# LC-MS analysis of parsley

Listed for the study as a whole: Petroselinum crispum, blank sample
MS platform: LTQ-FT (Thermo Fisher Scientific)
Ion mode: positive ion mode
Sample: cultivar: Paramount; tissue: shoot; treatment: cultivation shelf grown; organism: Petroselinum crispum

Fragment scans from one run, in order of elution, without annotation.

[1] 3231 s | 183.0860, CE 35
164.9902 | 999; 146.9725 | 624; 141.8301 | 158; 129.0044 | 108; 111.0607 | 29; 98.9474 | 29; 68.9837 | 38

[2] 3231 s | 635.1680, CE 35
617.3654 | 68; 616.2867 | 83; 549.1283 | 27; 503.2324 | 165; 459.3182 | 21; 433.1912 | 168; 415.1654 | 22; 387.2117 | 30; 373.1924 | 47; 301.1605 | 36; 271.0803 | 999; 255.1002 | 195

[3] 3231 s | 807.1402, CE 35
789.2763 | 23; 559.2200 | 65; 519.1462 | 999; 501.2814 | 33; 475.1526 | 33; 433.1395 | 109; 271.0550 | 880

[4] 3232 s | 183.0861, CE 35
164.9707 | 999; 146.9564 | 619; 141.9471 | 146; 129.0537 | 106; 110.9293 | 32; 99.0223 | 27; 69.0117 | 36

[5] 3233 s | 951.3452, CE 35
933.2195 | 683; 932.4528 | 409; 928.4578 | 68; 925.7830 | 51; 921.3224 | 55; 918.5352 | 65; 899.3036 | 100; 788.7651 | 49; 775.5308 | 51; 773.5025 | 53; 772.4048 | 43; 768.2214 | 69; 766.3864 | 46; 708.1940 | 40; 703.1275 | 111; 702.2157 | 63; 685.3484 | 134; 667.1491 | 58; 566.4394 | 53; 538.4223 | 45; 520.1369 | 129; 519.3077 | 999; 501.4153 | 76; 433.1142 | 135; 397.4290 | 41; 396.7585 | 59; 379.2571 | 42; 271.0827 | 399

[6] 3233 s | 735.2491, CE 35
717.4551 | 503; 716.3035 | 78; 705.2820 | 416; 703.6072 | 508; 699.5831 | 239; 691.1936 | 65; 616.2576 | 227; 606.9459 | 531; 589.2593 | 144; 586.1778 | 85; 573.4713 | 999; 535.2590 | 188; 433.1749 | 374; 303.3686 | 124; 271.2106 | 480

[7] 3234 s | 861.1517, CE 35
844.1020 | 299; 843.1613 | 999; 818.3225 | 77; 817.1479 | 270; 776.2322 | 239; 775.1662 | 889; 669.1502 | 151; 655.1138 | 140; 595.3189 | 63; 591.0357 | 100; 573.1840 | 239; 572.5617 | 101; 555.0415 | 94; 547.1208 | 77; 529.0806 | 294; 505.1479 | 209; 499.1565 | 65; 498.1686 | 67; 486.9818 | 318; 469.0530 | 174; 427.0779 | 121; 409.0422 | 66; 360.9836 | 78; 343.1042 | 182; 325.1187 | 155; 313.1266 | 171; 301.0757 | 59; 271.1870 | 78

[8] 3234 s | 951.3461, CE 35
933.3213 | 999; 932.2767 | 355; 915.6132 | 60; 914.3273 | 105; 909.9082 | 93; 906.5884 | 40; 888.2967 | 37; 861.5628 | 38; 853.1291 | 77; 818.5765 | 48; 816.9493 | 38; 752.2355 | 52; 703.2726 | 74; 685.3245 | 110; 663.3459 | 39; 643.1677 | 41; 611.6823 | 54; 589.2671 | 50; 584.2173 | 58; 550.4579 | 61; 520.1898 | 79; 519.1105 | 799; 432.8088 | 98; 379.0434 | 83; 301.0387 | 37; 273.2758 | 39; 271.8759 | 56; 271.1178 | 316

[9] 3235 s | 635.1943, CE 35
617.3605 | 35; 616.2903 | 24; 503.0778 | 69; 473.2525 | 23; 433.1613 | 152; 271.0489 | 999; 255.1168 | 72

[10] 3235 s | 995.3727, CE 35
977.5403 | 46; 861.4659 | 21; 747.5764 | 114; 729.4300 | 30; 711.4741 | 23; 520.2004 | 36; 519.1355 | 999; 432.9703 | 36; 349.2486 | 27; 313.3008 | 32

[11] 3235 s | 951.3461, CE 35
934.2325 | 92; 933.2026 | 699; 703.2708 | 35; 686.4172 | 28; 685.4280 | 68; 667.3141 | 34; 645.2005 | 25; 520.0479 | 43; 519.1608 | 999; 433.2285 | 45; 379.0334 | 26; 313.0686 | 21; 271.1510 | 183

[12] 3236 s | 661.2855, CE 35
643.2851 | 144; 642.3951 | 76; 629.3514 | 999; 617.4168 | 56; 614.5375 | 23; 611.2969 | 388; 585.1617 | 44; 522.2911 | 294; 514.3132 | 27; 490.2527 | 72; 476.2520 | 53; 446.4100 | 38; 365.0911 | 30

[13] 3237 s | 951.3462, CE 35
933.3144 | 758; 932.2460 | 274; 918.7373 | 44; 907.6237 | 56; 904.6207 | 37; 890.0504 | 61; 888.6577 | 38; 885.8878 | 76; 852.8664 | 43; 806.1924 | 61; 798.4915 | 117; 774.7979 | 52; 704.5969 | 58; 703.4965 | 44; 684.1449 | 46; 664.5594 | 61; 643.3721 | 75; 571.5876 | 61; 551.5156 | 49; 550.1975 | 51; 520.3279 | 97; 519.1890 | 999; 512.5117 | 44; 415.1752 | 59; 363.1878 | 39; 349.2538 | 40; 301.1342 | 78; 271.1524 | 223

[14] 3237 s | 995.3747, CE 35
977.4363 | 30; 747.5230 | 112; 729.4082 | 30; 520.0735 | 27; 519.1759 | 999; 433.1056 | 63; 349.0738 | 42

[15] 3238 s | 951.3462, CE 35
934.3734 | 74; 933.3496 | 809; 915.4567 | 21; 685.4200 | 96; 603.3628 | 21; 520.3746 | 84; 519.1679 | 999; 433.2190 | 57; 415.2411 | 22; 301.0930 | 23; 271.0649 | 225

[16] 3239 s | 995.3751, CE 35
977.4093 | 45; 747.4376 | 96; 729.3331 | 32; 520.2052 | 24; 519.1895 | 999; 433.0043 | 39; 349.1288 | 21

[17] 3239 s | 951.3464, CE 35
934.3978 | 89; 933.3034 | 999; 915.3204 | 72; 908.5572 | 21; 685.3692 | 83; 667.2941 | 31; 627.0895 | 25; 609.2856 | 29; 520.0496 | 55; 519.1435 | 844; 433.1343 | 69; 415.3928 | 27; 397.1382 | 22; 379.2487 | 25; 301.2590 | 21; 271.0462 | 189

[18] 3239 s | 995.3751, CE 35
977.3241 | 33; 748.5614 | 23; 747.5382 | 78; 520.2126 | 73; 519.1686 | 999; 433.2246 | 73; 349.2687 | 25

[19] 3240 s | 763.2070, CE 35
745.3118 | 78; 744.4404 | 55; 727.2131 | 25; 677.2253 | 33; 621.5296 | 32; 519.1382 | 999; 515.2856 | 84; 497.2281 | 54; 475.1553 | 72; 460.4031 | 35; 459.3186 | 31; 433.2445 | 57; 271.0882 | 512

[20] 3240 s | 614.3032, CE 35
605.3989 | 196; 597.2351 | 107; 596.3666 | 999; 595.3393 | 980; 581.6301 | 142; 578.0627 | 113; 569.4560 | 832; 568.5047 | 293; 529.1281 | 124; 523.4298 | 117; 506.4004 | 126; 486.8366 | 144; 482.1192 | 154; 479.1308 | 449; 477.0707 | 197; 469.3222 | 145; 467.3684 | 180; 460.7438 | 119; 445.0262 | 239; 442.3776 | 150; 441.2713 | 236; 434.7896 | 107; 422.6556 | 130; 420.4761 | 171; 390.4750 | 129; 385.2065 | 377; 307.2915 | 134; 262.9035 | 124

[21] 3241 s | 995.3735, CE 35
977.4016 | 36; 747.3966 | 59; 520.2290 | 71; 519.1833 | 999; 475.1337 | 25; 433.1357 | 59; 313.1701 | 24

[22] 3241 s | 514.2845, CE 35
505.2909 | 54; 497.3666 | 92; 496.3871 | 623; 490.1158 | 44; 486.3385 | 44; 485.7308 | 39; 482.1195 | 87; 479.6502 | 99; 478.1840 | 36; 470.3454 | 83; 468.2812 | 109; 450.3333 | 30; 442.1657 | 45; 439.1797 | 31; 436.4620 | 29; 433.1936 | 47; 423.8531 | 77; 423.2015 | 116; 385.2332 | 59; 372.9329 | 31; 367.3102 | 67; 363.3734 | 29; 328.2121 | 44; 308.1434 | 63; 293.2075 | 59; 270.9819 | 131; 202.9024 | 999; 179.0801 | 43

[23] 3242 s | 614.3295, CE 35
605.1870 | 103; 596.3180 | 999; 595.3621 | 657; 589.3566 | 139; 586.0010 | 99; 583.7043 | 202; 573.0668 | 132; 570.4497 | 485; 569.4640 | 844; 552.5291 | 101; 537.7003 | 132; 526.1306 | 87; 523.5346 | 148; 479.1995 | 403; 477.2542 | 267; 469.4710 | 98; 467.4059 | 490; 452.2061 | 110; 451.0405 | 103; 450.0823 | 106; 441.1054 | 201; 432.2636 | 100; 408.3118 | 157; 385.2361 | 259; 345.2296 | 133; 313.1531 | 87; 311.2432 | 202; 241.2867 | 118

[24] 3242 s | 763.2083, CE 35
745.2920 | 62; 744.5352 | 50; 730.3987 | 30; 677.1346 | 25; 561.1253 | 23; 519.1263 | 999; 515.2688 | 50; 497.2770 | 43; 475.3270 | 31; 460.3849 | 35; 433.2194 | 55; 271.1469 | 435

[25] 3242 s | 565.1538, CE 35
547.3283 | 29; 546.3877 | 22; 521.2001 | 22; 479.2687 | 26; 433.0786 | 478; 403.1338 | 32; 317.2615 | 23; 271.0722 | 999

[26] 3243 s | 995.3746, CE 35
977.5740 | 21; 747.3973 | 64; 520.2091 | 98; 519.1655 | 999; 433.2536 | 58

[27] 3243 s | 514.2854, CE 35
497.3525 | 199; 496.3372 | 678; 485.1114 | 99; 484.2435 | 76; 481.7614 | 69; 479.2371 | 86; 478.4344 | 213; 470.1905 | 93; 453.6714 | 145; 442.2893 | 92; 440.4280 | 89; 424.2956 | 84; 422.8726 | 91; 412.3378 | 51; 401.2767 | 65; 367.3618 | 53; 364.2244 | 60; 335.7399 | 105; 334.3600 | 55; 333.6852 | 115; 332.8536 | 71; 299.1530 | 73; 271.1923 | 146; 265.2730 | 60; 258.9435 | 60; 231.1244 | 59; 203.0344 | 999; 185.2335 | 54

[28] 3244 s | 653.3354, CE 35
635.4655 | 88; 634.6223 | 85; 608.9282 | 24; 567.1325 | 77; 565.3019 | 34; 521.1552 | 855; 520.2117 | 304; 519.1231 | 157; 503.2856 | 26; 491.1953 | 34; 477.1831 | 51; 435.1938 | 92; 434.1903 | 36; 432.9757 | 27; 405.1763 | 34; 404.1830 | 27; 387.1611 | 20; 369.0265 | 21; 315.2347 | 25; 314.2187 | 21; 273.0500 | 559; 272.1078 | 611; 271.0917 | 999

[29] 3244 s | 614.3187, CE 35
597.5242 | 109; 596.5191 | 655; 595.5685 | 999; 591.7800 | 146; 585.7669 | 183; 582.3872 | 105; 578.5062 | 185; 572.7836 | 277; 570.5267 | 316; 569.5043 | 540; 568.2914 | 313; 552.7836 | 147; 514.9650 | 162; 480.4530 | 105; 478.2627 | 106; 476.5795 | 147; 469.2441 | 110; 467.3216 | 114; 451.5193 | 124; 450.2709 | 142; 441.3585 | 256; 413.3491 | 191; 386.2630 | 167; 385.3409 | 235; 346.4283 | 130; 311.2728 | 219; 289.2167 | 172; 241.1340 | 127

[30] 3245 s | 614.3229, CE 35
596.2693 | 999; 595.2973 | 779; 591.5912 | 115; 585.5488 | 190; 583.2903 | 199; 577.9598 | 190; 574.9897 | 111; 573.1314 | 124; 570.5089 | 443; 569.5829 | 760; 568.4938 | 135; 554.3875 | 146; 551.4940 | 286; 498.5162 | 121; 480.4117 | 130; 479.3734 | 216; 469.5047 | 130; 467.3318 | 320; 452.3282 | 167; 450.4854 | 146; 442.2806 | 141; 441.2704 | 369; 433.7170 | 131; 420.4178 | 152; 364.0198 | 113; 347.3120 | 146; 289.1646 | 189; 241.2324 | 182
